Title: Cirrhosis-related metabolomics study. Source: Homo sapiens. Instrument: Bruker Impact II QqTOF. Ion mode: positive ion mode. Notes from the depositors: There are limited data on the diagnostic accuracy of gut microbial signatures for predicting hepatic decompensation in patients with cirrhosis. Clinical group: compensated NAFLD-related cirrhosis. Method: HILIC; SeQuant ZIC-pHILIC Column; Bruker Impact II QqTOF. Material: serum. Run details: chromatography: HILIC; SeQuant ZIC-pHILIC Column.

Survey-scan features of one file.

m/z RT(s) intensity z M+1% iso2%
128.086 37 6.4e2 - - -
393.248 37 5.3e2 - - -
155.113 38 5.3e2 - - -
113.064 39 6.7e2 - - -
159.071 39 6.7e2 - - -
344.232 39 5.2e2 - - -
419.325 39 5.1e2 - - -
368.077 39 6.5e2 - - -
305.192 39 4.3e2 - - -
172.139 39 4.2e2 - - -
628.384 41 7.2e2 - - -
348.317 41 6.3e2 - - -
123.060 41 9.3e2 - - -
339.353 41 7.3e2 - - -
420.339 41 7.1e2 - - -
297.285 41 7.0e2 - - -
269.255 41 6.9e2 - - -
128.076 41 6.8e2 - - -
117.096 42 4.9e2 - - -
73.069 43 7.2e2 - - -
126.061 44 5.8e2 - - -
124.045 44 5.3e2 - - -
102.132 44 5.1e2 - - -
244.197 44 5.0e2 - - -
382.091 44 4.0e2 - - -
144.108 45 6.6e2 - - -
109.080 47 8.6e2 - - -
101.064 47 6.5e2 - - -
152.087 49 5.7e2 - - -
229.205 49 5.6e2 - - -
168.079 49 5.5e2 - - -
239.155 51 6.0e2 - - -
119.093 51 7.0e2 - - -
171.108 51 5.4e2 - - -
126.060 52 5.2e2 - - -
296.126 52 5.1e2 - - -
340.047 52 4.6e2 - - -
128.086 54 7.3e2 - - -
159.071 54 6.2e2 - - -
155.113 54 4.9e2 - - -
127.081 54 4.4e2 - - -
621.403 55 6.7e2 - - -
435.258 55 6.5e2 - - -
368.073 55 6.1e2 - - -
428.287 55 4.0e2 - - -
315.239 57 1.1e3 - - -
152.087 57 4.0e2 - - -
433.248 57 8.0e2 - - -
128.076 57 5.8e2 - - -
403.101 58 6.5e2 - - -
340.042 58 5.6e2 - - -
89.063 58 5.3e2 - - -
89.075 58 5.0e2 - - -
115.091 58 6.5e2 - - -
166.101 60 7.5e2 - - -
163.138 60 5.8e2 - - -
244.198 60 5.5e2 - - -
364.054 60 4.7e2 - - -
416.222 61 9.6e2 - - -
130.091 61 7.3e2 - - -
251.192 61 5.4e2 - - -
210.093 62 6.7e2 - - -
73.068 62 6.4e2 - - -
419.323 63 5.5e2 - - -
199.176 63 5.5e2 - - -
305.190 63 4.6e2 - - -
330.219 63 3.8e2 - - -
115.076 65 8.4e2 - - -
313.281 65 5.9e2 - - -
144.107 65 7.8e2 - - -
123.086 65 3.7e2 - - -
391.292 66 6.2e2 - - -
171.107 66 4.6e2 - - -
240.061 67 7.5e2 - - -
136.067 67 6.5e2 - - -
128.087 67 6.1e2 - - -
347.204 68 1.0e3 - - -
329.217 68 8.7e2 - - -
376.348 68 6.9e2 - - -
159.071 68 6.1e2 - - -
109.081 68 4.9e2 - - -
101.064 68 5.6e2 - - -
152.087 68 5.4e2 - - -
133.110 68 4.5e2 - - -
123.060 69 6.3e2 - - -
725.288 70 1.9e3 - - -
564.356 70 9.5e2 - - -
588.364 73 1.2e3 - - -
592.382 73 9.3e2 - - -
664.466 73 7.6e2 - - -
166.103 73 6.3e2 - - -
481.310 76 1.2e3 - - -
439.078 80 1.8e3 - - -
301.043 80 7.6e2 - - -
513.297 80 6.3e2 - - -
504.330 80 5.4e2 - - -
358.137 80 5.3e2 - - -
456.105 83 1.2e3 - - -
440.109 83 1.9e3 - - -
316.200 83 1.0e3 - - -
473.131 83 8.2e2 - - -
380.124 83 5.6e2 - - -
497.303 83 4.1e2 - - -
388.259 85 1.2e3 - - -
390.276 85 8.2e2 - - -
288.239 85 5.5e2 - - -
558.390 86 8.1e2 - - -
528.343 86 7.7e2 - - -
232.070 86 7.6e2 - - -
102.132 86 5.0e2 - - -
602.420 87 1.1e3 1 54 -
220.069 87 8.8e2 - - -
364.259 87 6.9e2 - - -
514.333 87 4.8e2 - - -
558.356 87 4.4e2 - - -
354.108 88 8.6e2 - - -
393.247 88 7.8e2 - - -
438.303 88 7.8e2 - - -
518.357 88 5.9e2 - - -
268.022 90 9.3e2 - - -
600.401 90 8.0e2 - - -
324.190 90 4.1e2 - - -
410.275 90 2.4e3 - - -
434.274 90 1.3e3 - - -
340.187 90 1.1e3 - - -
626.417 90 7.9e2 1 60 -
436.289 90 7.8e2 - - -
574.386 90 7.6e2 - - -
237.095 90 6.7e2 - - -
495.285 90 5.6e2 - - -
235.080 92 2.3e3 - - -
218.054 92 1.5e3 - - -
556.376 92 1.1e3 - - -
628.436 92 9.6e2 - - -
780.539 92 8.3e2 - - -
163.139 92 6.9e2 - - -
572.369 92 6.3e2 - - -
141.119 92 3.5e2 - - -
554.359 93 6.3e2 - - -
440.122 95 1.1e3 - - -
618.411 96 1.0e3 - - -
940.729 98 1.2e3 2 120 -
616.140 98 1.1e3 - - -
735.686 98 9.6e2 2 60 -
821.179 98 8.9e2 - - -
166.102 99 3.4e2 - - -
376.328 102 9.8e2 - - -
360.229 102 5.5e2 - - -
444.118 103 6.3e2 - - -
239.077 106 7.3e2 - - -
222.050 106 6.9e2 - - -
577.492 112 2.3e3 - - -
709.170 118 2.5e3 - - -
966.694 118 2.5e3 - - -
704.837 121 2.6e3 3 144 -
842.599 121 2.6e3 - - -
821.084 121 2.6e3 - - -
886.629 121 2.4e3 - - -
660.807 121 2.2e3 3 179 -
799.068 123 2.5e3 - - -
662.963 123 2.5e3 - - -
796.557 123 2.5e3 - - -
736.015 123 2.3e3 - - -
757.869 123 2.2e3 3 113 -
715.169 126 2.6e3 3 154 -
661.798 126 2.4e3 - - -
575.398 126 2.4e3 - - -
826.581 129 2.6e3 1 80 -
841.590 129 2.5e3 - - -
734.847 129 2.4e3 - - -
788.063 132 2.2e3 - - -
321.250 135 2.6e3 - - -
650.451 135 2.5e3 - - -
875.617 135 2.4e3 - - -
813.829 135 2.2e3 - - -
770.300 135 2.0e3 - - -
799.317 135 2.0e3 - - -
817.331 135 1.9e3 - - -
403.240 138 2.5e3 - - -
97.105 138 2.3e3 - - -
759.288 138 1.9e3 - - -
832.092 138 1.9e3 2 155 -
795.317 138 1.8e3 - - -
701.499 141 2.6e3 - - -
810.326 141 2.0e3 - - -
777.303 141 2.0e3 2 87 -
780.806 141 2.0e3 - - -
153.096 141 2.0e3 - - -
791.813 141 1.9e3 2 120 -
825.087 141 1.9e3 - - -
756.940 141 1.8e3 - - -
820.835 141 1.7e3 - - -
817.082 141 1.6e3 - - -
750.936 145 2.1e3 - - -
745.026 145 2.0e3 2 138 -
726.765 145 1.9e3 - - -
756.740 145 1.9e3 - - -
723.261 145 1.8e3 - - -
850.105 145 1.8e3 - - -
721.716 145 1.7e3 - - -
